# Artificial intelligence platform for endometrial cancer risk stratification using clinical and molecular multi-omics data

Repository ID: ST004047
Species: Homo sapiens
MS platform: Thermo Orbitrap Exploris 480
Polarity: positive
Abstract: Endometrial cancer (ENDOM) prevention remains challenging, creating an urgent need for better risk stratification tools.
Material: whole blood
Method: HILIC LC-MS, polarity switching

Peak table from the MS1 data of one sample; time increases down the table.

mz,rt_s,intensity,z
557.128,379,6.2e5,-
570.705,379,6.1e5,-
842.532,379,5.6e5,-
697.641,379,5.2e5,-
416.761,379,5.1e5,-
606.643,380,1.4e6,-
688.589,380,1.1e6,1
608.641,380,9.6e5,-
396.791,380,5.7e5,-
216.907,380,1.9e6,-
590.612,380,1.6e6,1
201.066,380,5.7e5,-
522.279,381,1.1e6,1
525.752,381,7.2e5,-
203.070,381,6.7e5,-
623.729,381,6.4e5,-
646.578,381,5.7e5,-
232.842,381,5.3e5,-
744.556,381,5.1e5,-
151.951,382,3.8e6,-
204.978,382,1.8e6,-
162.103,382,8.1e5,-
153.949,382,6.8e5,-
456.696,382,6.3e5,-
207.918,382,5.6e5,-
249.928,382,5.5e5,-
387.840,382,5.5e5,-
581.719,382,5.3e5,-
345.830,382,5.3e5,-
452.699,382,4.1e6,1
316.785,382,2.5e6,-
508.666,382,1.8e6,-
592.610,382,1.2e6,1
510.664,382,1.0e6,-
241.965,382,9.3e5,-
427.775,382,7.4e5,-
483.742,382,5.6e5,-
565.687,382,5.1e5,-
162.108,383,2.7e6,-
328.020,383,7.1e5,-
252.108,383,6.0e5,-
360.960,384,9.6e5,-
530.880,384,9.3e5,-
166.053,384,5.7e5,-
438.851,384,1.6e6,-
400.895,384,9.2e5,-
398.916,384,8.3e5,-
356.905,384,6.7e5,-
242.933,384,6.2e5,-
358.030,384,5.8e5,-
300.939,385,2.2e6,-
323.218,385,1.8e6,1
494.817,385,6.9e5,-
282.119,385,5.8e5,-
302.937,385,5.1e5,-
318.949,386,1.7e6,-
162.104,386,1.2e6,-
351.045,386,6.4e5,-
144.102,386,6.3e5,-
440.849,386,5.1e5,-
355.012,386,5.6e6,1
448.934,386,1.6e6,1
162.104,386,1.3e6,-
280.888,386,1.1e6,-
288.868,386,8.8e5,-
370.813,386,6.9e5,-
234.900,386,5.8e5,-
392.968,387,4.7e6,1
232.902,387,2.2e6,-
102.091,387,2.0e6,1
205.082,387,1.2e6,-
194.946,387,1.0e6,-
235.094,387,1.0e6,-
84.044,387,9.3e5,-
103.039,388,6.1e6,-
318.191,388,1.4e6,-
536.768,388,1.2e6,-
163.109,388,8.7e5,-
454.882,388,5.1e5,-
156.042,389,1.5e6,-
398.856,389,1.4e6,-
416.926,389,8.1e5,-
394.966,389,7.6e5,-
454.823,389,6.1e5,-
458.877,389,6.1e5,-
444.969,390,4.3e6,1
170.033,390,2.1e6,-
85.048,390,1.2e6,-
482.925,390,9.8e5,-
358.921,390,9.3e5,-
316.910,390,8.7e5,-
544.925,390,8.7e5,-
501.081,390,8.7e5,-
628.994,390,7.9e5,-
400.854,390,5.9e5,-
167.022,390,1.7e6,-
85.029,390,1.5e6,-
576.993,390,1.1e6,1
246.929,390,7.8e5,-
430.953,390,6.3e5,-
152.022,390,5.4e5,-
208.048,391,5.6e5,-
162.108,392,3.0e6,-
172.133,392,1.3e6,-
148.043,392,7.9e5,-
185.032,392,5.3e6,1
131.053,392,5.1e6,1
591.038,392,3.0e6,1
101.071,392,2.5e6,-
124.087,392,1.8e6,-
392.997,392,1.7e6,1
102.055,392,1.0e6,-
775.062,392,7.5e5,1
109.076,392,6.7e5,-
208.973,393,3.7e6,-
133.061,393,2.6e6,1
194.033,393,2.1e6,-
416.013,393,1.2e6,-
316.175,393,1.2e6,-
87.055,393,1.1e6,-
318.950,393,9.8e5,-
577.023,393,8.6e5,-
365.987,393,7.3e5,-
210.971,393,6.0e5,-
403.942,393,5.6e5,-
126.103,393,5.3e5,-
83.060,394,2.9e6,1
162.108,394,2.8e6,-
144.077,394,1.3e6,-
174.087,394,1.1e6,-
280.994,394,1.0e6,-
93.045,394,1.0e6,-
205.118,394,7.8e5,-
231.989,394,4.5e6,1
106.050,394,3.9e6,-
217.130,394,3.3e6,1
205.082,394,2.4e6,-
181.962,394,1.9e6,-
391.039,394,1.4e6,-
88.039,394,1.4e6,-
304.176,394,9.6e5,-
168.077,394,9.1e5,-
428.995,394,7.3e5,-
534.296,394,7.2e5,-
157.074,394,6.6e5,-
203.114,395,6.2e6,-
244.970,395,1.9e6,-
118.086,395,1.7e6,-
95.061,395,1.4e6,-
236.080,395,1.4e6,-
241.155,395,1.2e6,1
71.060,395,1.1e6,-
299.058,395,9.8e5,-
202.082,395,9.5e5,-
208.170,395,8.4e5,-
300.937,395,7.9e5,-
175.119,395,7.6e5,-
111.055,395,6.5e5,-
291.013,395,6.3e5,-
162.900,396,2.7e6,-
169.058,396,1.7e6,-
192.999,396,1.4e6,-
152.032,396,5.8e5,-
216.015,396,5.8e6,-
184.095,396,4.0e6,-
165.988,396,2.8e6,-
151.048,396,1.2e6,-
310.999,396,1.1e6,-
339.038,396,7.5e5,-
258.936,396,7.4e5,-
249.046,396,6.6e5,-
209.053,396,6.4e5,-
260.075,396,5.2e5,-
78.956,397,4.7e6,-
332.895,397,4.5e6,-
300.946,397,3.2e6,-
414.898,397,3.1e6,-
177.025,397,2.9e6,-
266.924,397,2.5e6,-
324.908,397,2.5e6,-
218.943,397,2.3e6,-
274.911,397,1.8e6,-
253.015,397,1.7e6,-
400.989,397,1.1e6,-
340.882,397,1.0e6,-
488.914,397,9.4e5,-
422.885,397,9.3e5,-
371.020,397,9.1e5,-
382.950,397,8.9e5,-
282.056,397,7.3e5,-
267.111,398,5.5e6,-
242.962,398,4.7e6,-
314.020,398,4.2e6,-
578.904,398,4.0e6,-
295.026,398,4.0e6,-
390.937,398,3.9e6,-
512.932,398,2.8e6,-
496.901,398,2.6e6,-
438.916,398,2.3e6,-
234.918,398,2.3e6,-
199.991,398,2.2e6,-
766.872,398,2.1e6,-
146.926,398,2.0e6,-
570.917,398,2.0e6,-
379.008,398,1.8e6,-
430.929,398,1.7e6,-
337.981,398,1.6e6,-
273.044,398,1.5e6,-
618.896,398,1.5e6,-
348.926,398,1.5e6,-
178.009,398,1.3e6,-
478.026,398,1.3e6,-
356.913,398,1.2e6,-
461.011,398,1.1e6,-
504.888,398,1.1e6,-
419.984,398,1.0e6,-
310.931,398,9.9e5,-
501.988,398,8.0e5,-
232.017,398,6.1e5,-
750.898,398,5.0e6,-
660.907,398,4.9e6,-
668.894,398,4.6e6,-
472.940,398,4.6e6,-
742.910,398,4.3e6,-
355.046,398,4.0e6,-
520.919,398,3.0e6,-
586.892,398,2.7e6,-
930.877,398,2.5e6,-
898.929,398,2.4e6,-
856.861,398,2.4e6,-
848.874,398,2.3e6,-
464.952,398,2.1e6,-
676.881,398,2.0e6,-
1012.881,398,1.9e6,-
758.884,398,1.8e6,-
364.047,398,1.8e6,-
437.049,398,1.8e6,-
840.887,398,1.7e6,-
594.935,398,1.7e6,-
684.868,398,1.5e6,-
251.137,398,1.5e6,-
790.889,398,1.4e6,-
583.991,398,1.4e6,-
774.858,398,1.4e6,-
665.994,398,1.3e6,-
938.864,398,1.3e6,-
676.939,398,1.2e6,-
922.891,398,1.2e6,-
459.031,398,1.2e6,-
414.955,399,5.8e6,-
332.952,399,5.6e6,-
996.906,399,4.6e6,-
824.913,399,4.2e6,-
914.903,399,4.0e6,-
906.917,399,3.6e6,-
602.922,399,3.2e6,1
988.919,399,3.2e6,-
1078.911,399,3.0e6,-
652.920,399,2.3e6,-
766.928,399,2.2e6,-
684.925,399,2.2e6,-
820.920,399,1.9e6,-
304.026,399,1.8e6,-
738.917,399,1.8e6,-
656.914,399,1.7e6,-
1020.868,399,1.5e6,-
129.957,399,1.5e6,-
848.929,399,1.5e6,-
281.994,399,1.4e6,-
697.915,399,1.3e6,-
227.991,399,1.2e6,-
541.034,399,1.2e6,-
1094.882,399,1.1e6,-
693.922,399,1.0e6,-
708.887,399,9.3e5,-
482.993,399,9.0e5,-
122.964,399,8.3e5,-
396.023,399,7.1e5,-
71.660,399,6.8e5,-
782.902,399,6.8e5,-
832.900,400,5.4e6,-
660.964,400,4.2e6,-
874.967,400,3.4e6,-
763.943,400,3.2e6,-
886.948,400,3.1e6,-
751.964,400,3.1e6,-
685.933,400,2.9e6,-
1046.960,400,2.9e6,-
546.955,400,2.8e6,-
931.942,400,2.7e6,-
816.926,400,2.6e6,-
968.951,400,2.3e6,-
734.923,400,2.3e6,-
601.056,400,2.2e6,-
943.923,400,2.0e6,-
519.052,400,1.9e6,-
560.029,400,1.8e6,-
282.978,400,1.8e6,-
120.003,400,1.7e6,-
1070.922,400,1.7e6,-
1021.934,400,1.6e6,-
980.932,400,1.6e6,-
674.454,400,1.5e6,-
997.973,400,1.5e6,-
1062.935,400,1.5e6,-
727.437,400,1.4e6,-
850.443,400,1.4e6,-
828.907,400,1.3e6,-
930.934,400,1.2e6,-
775.924,400,1.1e6,-
341.031,400,1.0e6,-
80.771,400,7.7e5,-
689.957,400,7.6e5,-
714.955,400,5.2e6,-
964.957,400,4.2e6,-
673.954,400,4.2e6,-
390.994,400,3.7e6,-
767.938,400,3.4e6,-
804.946,400,3.3e6,-
956.973,400,3.3e6,-
849.940,400,3.2e6,-
375.966,400,3.1e6,-
722.943,400,3.0e6,-
845.946,400,2.5e6,-
135.003,400,2.1e6,-
861.922,400,1.9e6,2
891.444,400,1.9e6,-
93.669,400,1.8e6,-
1128.965,400,1.8e6,-
1137.955,400,1.7e6,-
916.471,400,1.7e6,-
765.063,400,1.6e6,-
939.931,400,1.5e6,-
610.056,400,1.4e6,-
681.940,400,1.4e6,-
613.987,401,2.0e6,-
580.472,401,1.9e6,-
695.991,401,1.6e6,-
628.959,401,1.5e6,-
792.964,402,4.7e6,-
253.999,402,4.0e6,-
565.979,402,4.0e6,-
483.977,402,3.8e6,-
834.468,402,3.1e6,-
1002.468,402,2.9e6,-
645.937,402,2.8e6,-
975.994,402,2.7e6,-
707.023,402,2.5e6,-
1038.974,402,2.4e6,-
752.465,402,2.4e6,-
780.985,402,2.0e6,-
418.005,402,1.9e6,-
1009.953,402,1.6e6,-
1160.913,402,1.5e6,-
957.473,402,1.5e6,-
311.983,402,1.5e6,-
998.476,402,1.4e6,-
932.445,402,1.3e6,-
106.997,402,1.2e6,-
458.969,402,1.2e6,-
528.052,402,1.1e6,-
378.012,402,4.6e6,-
893.991,402,3.5e6,-
662.475,402,3.5e6,-
727.939,402,3.2e6,-
401.974,402,3.0e6,-
591.950,402,3.0e6,-
710.962,402,2.8e6,-
715.457,402,2.7e6,-
915.970,402,2.7e6,-
187.006,402,2.5e6,-
757.481,402,2.1e6,-
104.997,402,1.8e6,-
1095.952,402,1.2e6,-
1083.969,403,3.5e6,-
632.952,403,3.2e6,-
550.949,403,3.2e6,-
821.986,403,2.9e6,-
839.482,403,2.4e6,-
985.993,403,2.3e6,-
906.972,403,2.0e6,-
104.988,403,1.5e6,-
688.958,403,1.4e6,-
770.962,403,1.2e6,-
965.964,403,1.1e6,-
785.026,403,1.1e6,-
811.989,404,5.1e6,-
729.986,404,4.9e6,-
647.982,404,3.8e6,-
952.034,404,3.5e6,-
1034.038,404,2.2e6,-
868.504,404,1.9e6,-
786.503,404,1.9e6,-
683.058,404,1.5e6,-
581.495,404,1.4e6,-
870.031,404,4.9e6,-
540.973,404,3.5e6,-
798.483,404,2.2e6,-
834.967,404,2.0e6,-
622.496,404,1.4e6,-
